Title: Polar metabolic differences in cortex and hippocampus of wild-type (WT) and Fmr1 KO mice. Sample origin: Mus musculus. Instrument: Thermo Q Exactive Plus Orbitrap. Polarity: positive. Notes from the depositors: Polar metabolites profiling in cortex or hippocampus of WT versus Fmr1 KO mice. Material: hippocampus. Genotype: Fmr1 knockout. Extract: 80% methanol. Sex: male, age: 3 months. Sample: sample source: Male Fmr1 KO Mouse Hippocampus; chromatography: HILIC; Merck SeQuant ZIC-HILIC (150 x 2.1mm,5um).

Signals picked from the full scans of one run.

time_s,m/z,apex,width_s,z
299,140.071,1.4e5,40,-
299,152.038,9.0e4,12,-
299,141.091,5.5e4,14,-
299,177.134,4.9e4,13,-
299,82.066,4.3e4,10,-
300,269.124,6.2e4,26,-
301,119.035,3.5e5,9,-
301,183.185,2.9e5,6,-
301,168.069,2.9e5,6,-
301,139.098,2.8e5,19,-
301,243.185,2.5e5,9,-
301,156.042,2.4e5,6,-
301,172.112,2.4e5,10,-
301,114.111,2.0e5,108,-
301,159.075,1.6e5,9,-
301,213.138,1.4e5,12,-
301,203.103,1.3e5,19,-
301,112.076,1.2e5,39,-
301,284.294,1.0e5,6,-
301,122.097,9.2e4,40,-
301,183.095,7.4e4,9,-
301,118.091,6.9e4,14,-
301,151.087,6.3e4,27,-
301,96.064,6.0e4,38,-
301,314.268,5.6e4,7,-
301,278.247,4.6e4,6,-
303,121.029,7.9e4,46,-
303,143.082,4.7e4,9,-
303,148.060,4.4e4,12,-
304,119.086,5.3e5,24,-
304,263.168,3.6e5,32,-
304,148.102,3.0e5,14,-
304,148.090,2.7e5,26,-
304,137.029,2.6e5,9,-
304,246.145,6.5e4,27,-
304,300.779,5.3e4,13,-
304,188.092,5.2e4,17,-
304,73.085,4.4e4,13,-
306,85.029,5.0e5,7,-
306,114.055,3.4e5,33,-
307,119.035,4.6e5,6,-
307,228.098,2.5e5,22,-
307,94.040,1.3e5,19,-
307,73.077,1.1e5,9,-
307,72.045,1.1e5,16,-
307,455.188,5.6e4,11,-
309,284.135,4.3e5,19,-
309,110.035,4.2e5,20,-
309,149.094,1.7e5,24,-
309,205.119,1.5e5,11,-
309,164.037,1.3e5,26,-
309,120.066,1.1e5,24,-
309,287.146,8.9e4,22,-
309,120.019,8.6e4,11,-
309,196.094,7.0e4,30,-
309,227.114,6.8e4,13,-
309,175.131,5.7e4,53,-
310,148.103,2.9e5,20,-
310,137.062,2.9e5,9,-
310,74.061,2.5e5,40,-
310,210.196,2.4e5,174,-
310,283.140,1.6e5,43,-
310,784.732,9.2e4,24,-
310,316.284,9.1e4,138,-
310,147.169,5.7e4,10,-
310,130.123,5.6e4,76,-
310,183.149,5.5e4,17,-
311,148.092,2.4e5,14,-
311,103.059,1.4e5,22,-
311,152.071,1.4e5,68,-
311,181.010,1.3e5,20,-
311,120.102,1.3e5,22,-
311,149.103,1.1e5,24,-
311,74.024,8.1e4,27,-
311,209.092,8.0e4,14,-
311,83.050,7.8e4,45,-
311,253.216,5.7e4,13,-
311,134.060,5.6e4,14,-
311,82.066,5.5e4,16,-
311,290.269,4.2e4,10,-
313,279.093,3.8e5,7,-
313,148.091,2.9e5,13,-
313,239.994,2.2e5,10,-
313,273.084,1.8e5,19,-
313,251.200,6.8e4,13,-
313,286.237,6.5e4,76,-
313,148.113,6.2e4,20,-
313,124.112,6.1e4,72,-
313,148.109,6.0e4,11,-
313,97.992,5.7e4,20,-
313,148.084,5.7e4,11,-
313,366.139,4.9e4,13,-
313,95.024,4.7e4,13,-
314,86.060,5.6e5,34,-
314,137.058,1.7e5,10,-
314,192.061,1.3e5,11,-
314,160.025,1.1e5,19,-
314,314.268,5.2e4,7,-
314,180.138,4.5e4,11,-
316,169.097,1.6e5,20,-
316,253.085,8.0e4,29,-
316,196.984,5.8e4,16,-
316,156.050,5.5e4,30,-
316,502.409,4.0e4,9,-
317,130.050,5.3e5,13,-
317,300.277,9.9e4,37,-
317,191.164,5.9e4,11,-
317,133.101,5.4e4,9,-
317,658.236,4.9e4,7,-
319,243.170,2.5e5,24,-
319,258.108,9.2e4,11,-
319,204.030,8.8e4,11,-
319,115.054,6.1e4,13,-
320,182.165,1.8e5,56,-
320,196.181,1.2e5,24,-
320,204.088,8.0e4,10,-
320,219.174,6.0e4,72,-
321,143.154,1.1e5,27,-
321,176.066,8.4e4,19,-
321,220.100,6.8e4,11,-
323,156.042,3.8e5,13,-
323,172.112,3.3e5,6,-
323,530.529,2.9e5,7,-
323,141.139,2.2e5,141,-
323,156.158,2.2e5,6,-
323,102.128,1.8e5,102,-
323,127.123,1.7e5,7,-
323,114.128,1.6e5,9,-
323,207.130,1.5e5,29,-
323,174.076,1.4e5,66,-
323,140.126,1.1e5,70,-
323,129.048,9.8e4,9,-
323,101.108,9.1e4,7,-
323,153.138,8.6e4,9,-
323,167.154,7.3e4,33,-
323,393.297,6.9e4,10,-
323,151.087,6.6e4,10,-
323,192.138,6.4e4,20,-
323,122.060,6.2e4,13,-
323,443.081,6.2e4,13,-
323,109.076,5.6e4,14,-
323,168.065,5.0e4,14,-
324,416.373,4.2e5,250,1
324,688.154,1.2e5,59,-
324,416.177,8.8e4,14,-
324,142.123,8.3e4,63,-
324,121.072,7.8e4,11,-
324,81.070,4.6e4,19,-
324,101.116,3.8e4,10,-
326,124.036,9.6e4,20,-
326,86.006,5.0e4,11,-
327,205.120,5.6e5,29,-
327,204.093,2.7e5,20,-
327,204.100,2.1e5,20,-
327,204.027,1.4e5,14,-
327,204.147,1.2e5,20,-
327,204.164,6.3e4,13,-
329,251.200,4.8e4,17,-
330,118.081,1.4e5,23,-
330,118.123,6.6e4,49,-
330,297.242,6.0e4,7,-
330,115.095,5.5e4,30,-
330,165.062,5.2e4,10,-
330,208.133,5.1e4,14,-
330,310.176,4.6e4,7,-
331,241.079,1.8e5,33,-
331,174.149,4.6e4,13,-
333,184.181,2.4e5,163,-
333,271.143,1.9e5,16,-
333,191.164,6.3e4,13,-
333,182.009,5.4e4,14,-
334,204.108,2.7e5,39,-
334,298.154,1.5e5,23,-
334,150.055,9.1e4,17,-
334,227.113,7.9e4,26,-
334,159.157,7.0e4,26,-
334,330.072,5.1e4,13,-
336,96.081,3.5e5,160,-
336,118.082,3.0e5,20,-
336,127.016,2.7e5,291,-
336,76.076,2.4e5,29,-
336,120.090,1.3e5,6,-
336,152.057,9.8e4,22,-
337,204.154,1.9e5,10,-
337,204.097,1.4e5,29,-
337,233.113,8.5e4,46,-
337,562.157,5.5e4,13,-
337,157.097,3.9e4,11,-
339,222.112,9.3e4,94,-
339,509.160,8.5e4,22,-
339,178.035,8.2e4,173,-
339,101.108,6.4e4,17,-
339,658.236,3.7e4,14,-
340,137.029,2.6e5,9,-
340,184.081,2.2e5,293,-
340,106.087,2.1e5,24,-
340,329.140,1.4e5,33,-
340,118.073,1.3e5,14,-
340,115.087,1.0e5,35,-
340,258.242,6.5e4,44,-
340,171.109,6.1e4,29,-
340,156.138,5.7e4,10,-
340,390.161,5.7e4,14,-
342,198.087,4.9e5,22,1
342,372.151,2.1e5,26,-
342,118.092,1.6e5,27,-
342,202.071,1.5e5,16,-
342,136.993,1.3e5,19,-
342,120.019,9.0e4,19,-
342,308.040,4.7e4,16,-
343,118.091,4.3e5,23,1
343,104.107,3.2e5,4,-
343,118.099,1.2e5,19,-
343,382.146,9.9e4,22,-
343,134.118,9.7e4,64,-
343,368.192,9.7e4,20,-
343,313.175,9.3e4,16,-
343,507.186,9.0e4,17,-
343,365.206,8.4e4,20,-
343,371.327,5.7e4,12,-
343,121.029,4.8e4,20,-
344,139.058,2.4e5,6,-
344,270.085,1.5e5,24,-
344,529.168,1.5e5,17,-
344,277.062,1.3e5,23,-
344,324.216,9.0e4,42,-
344,275.160,8.6e4,17,-
344,329.025,6.2e4,27,-
344,99.092,4.9e4,17,-
346,119.035,5.1e5,20,-
346,184.064,4.5e5,14,-
346,502.157,1.9e5,36,-
346,261.088,1.6e5,20,-
346,327.141,1.1e5,22,-
346,151.056,7.4e4,17,-
346,147.168,7.2e4,16,-
346,567.136,7.2e4,6,-
346,332.096,7.2e4,12,-
346,443.152,6.3e4,12,-
346,300.277,6.2e4,9,-
346,166.123,5.2e4,19,-
347,127.073,3.8e5,12,-
347,357.187,2.2e5,30,-
347,119.083,2.2e5,22,-
347,94.040,1.3e5,14,-
347,359.103,1.1e5,17,-
347,277.199,1.0e5,51,-
347,157.133,9.7e4,49,-
347,89.108,8.7e4,9,-
347,235.165,7.4e4,10,-
347,409.115,5.9e4,9,-
347,373.110,5.7e4,12,-
349,118.082,4.7e5,13,-
349,576.128,3.3e5,23,1
349,342.177,1.8e5,14,-
349,212.084,1.2e5,26,-
349,177.135,1.0e5,24,-
349,161.096,8.8e4,20,-
349,581.132,8.8e4,27,-
349,240.142,8.2e4,52,-
349,159.157,7.7e4,9,-
349,118.045,7.4e4,20,-
349,215.223,7.3e4,22,-
349,119.093,6.9e4,13,-
350,86.060,5.4e5,17,-
350,81.045,1.5e5,35,-
350,373.061,1.3e5,20,-
350,288.192,1.0e5,6,-
350,286.237,5.8e4,9,-
352,102.055,4.1e5,24,-
352,118.083,3.6e5,12,-
352,127.073,3.5e5,9,-
352,87.027,2.0e5,17,-
352,479.149,1.6e5,20,-
352,142.069,1.1e5,17,-
352,843.793,1.1e5,20,-
352,292.066,6.7e4,33,-
352,74.098,6.7e4,30,-
352,109.101,6.3e4,37,-
352,118.095,5.8e4,29,-
353,126.066,3.1e5,22,-
353,175.071,2.5e5,19,-
353,258.108,2.1e5,19,-
353,120.092,1.7e5,12,-
353,164.092,1.2e5,23,-
353,137.069,6.6e4,12,-
353,172.097,6.1e4,13,-
353,383.217,5.8e4,14,-
354,194.085,3.3e5,79,-
354,137.034,1.6e5,12,-
354,151.058,1.2e5,13,-
354,118.100,9.8e4,19,-
354,193.122,7.2e4,16,-
354,134.031,6.9e4,12,-
354,106.049,6.8e4,9,-
354,171.109,6.1e4,7,-
354,113.110,4.9e4,13,-
356,132.081,1.9e5,19,-
356,313.052,1.8e5,42,-
356,227.043,1.2e5,23,-
356,213.094,1.0e5,88,-
357,144.081,2.9e5,17,-
357,159.092,2.6e5,17,-
357,176.128,1.4e5,20,-
357,428.275,1.3e5,64,-
359,118.065,3.6e5,22,-
359,147.076,2.5e5,25,-
359,234.145,2.2e5,22,-
359,143.082,1.4e5,30,-
359,249.061,1.2e5,10,-
359,83.050,7.2e4,14,-
359,113.060,7.0e4,13,-
359,101.071,6.7e4,30,-
359,156.138,6.3e4,20,-
360,146.060,5.0e5,20,-
360,146.980,3.8e5,6,-
360,83.061,2.3e5,38,-
360,166.107,1.8e5,20,-
360,168.069,1.7e5,6,-
360,170.060,1.1e5,20,-
360,156.158,1.1e5,14,-
360,167.154,8.1e4,14,-
360,188.062,7.1e4,12,-
360,149.060,6.2e4,16,-
360,208.133,5.6e4,26,-
360,89.108,5.4e4,12,-
362,239.139,4.5e5,101,-
362,129.066,4.4e5,23,-
362,171.076,4.1e5,25,-
362,179.048,2.4e5,29,-
362,367.143,2.2e5,23,-
362,227.079,1.5e5,16,-
362,132.077,1.4e5,87,-
362,246.164,1.4e5,20,-
362,72.045,6.5e4,35,-
362,241.180,5.2e4,17,-
363,190.090,5.4e5,22,-
363,534.155,2.7e5,14,-
363,284.160,6.7e4,12,-
363,246.079,6.1e4,22,-
363,210.112,5.1e4,13,-
365,184.060,5.3e5,35,-
365,237.163,1.7e5,100,-
365,156.065,1.7e5,26,-
365,173.064,1.4e5,27,-
365,778.593,1.4e5,12,-
365,799.230,1.4e5,23,-
365,192.050,1.3e5,59,-
365,752.218,1.0e5,12,-
365,243.053,9.7e4,12,-
365,339.264,6.2e4,19,-
365,365.207,6.2e4,28,-
366,166.086,2.1e5,27,-
366,373.321,1.1e5,52,-
366,162.022,9.4e4,29,-
366,176.038,8.4e4,16,-
366,175.108,7.6e4,19,-
366,145.134,5.9e4,14,-
366,232.169,5.7e4,12,-
367,148.060,2.3e5,22,-
367,89.079,1.8e5,130,-
367,112.046,1.1e5,19,-
367,303.141,1.1e5,30,-
367,205.082,9.6e4,22,-
367,777.905,9.4e4,9,-
367,830.432,8.9e4,17,-
367,161.096,7.6e4,45,-
367,147.168,7.0e4,19,-
369,150.077,2.9e5,19,-
369,284.197,1.8e5,69,-
369,106.050,1.5e5,20,-
369,199.063,1.0e5,22,-
369,227.064,5.4e4,12,-
370,104.107,5.3e5,7,-
370,778.157,4.8e5,14,-
370,119.016,9.8e4,17,-
370,732.204,7.6e4,12,-
372,830.099,4.5e5,9,-
372,509.160,2.6e5,17,-
372,830.366,2.4e5,19,-
372,205.118,1.7e5,25,-
372,889.463,1.5e5,17,-
372,691.973,1.1e5,17,-
372,112.054,9.2e4,16,-
372,176.092,7.0e4,25,-
372,112.056,6.5e4,13,-
372,232.191,4.3e4,13,-
373,134.081,5.6e5,20,-
373,889.320,2.9e5,9,-
373,889.249,2.6e5,22,-
373,732.618,2.0e5,28,-
373,889.106,1.7e5,14,-
373,732.676,1.6e5,26,-
373,777.969,1.6e5,25,-
373,957.420,9.4e4,16,-
373,245.090,6.6e4,13,-
373,357.151,6.5e4,13,-
373,204.134,6.0e4,7,-
375,778.218,4.7e5,7,-
375,778.532,4.1e5,7,-
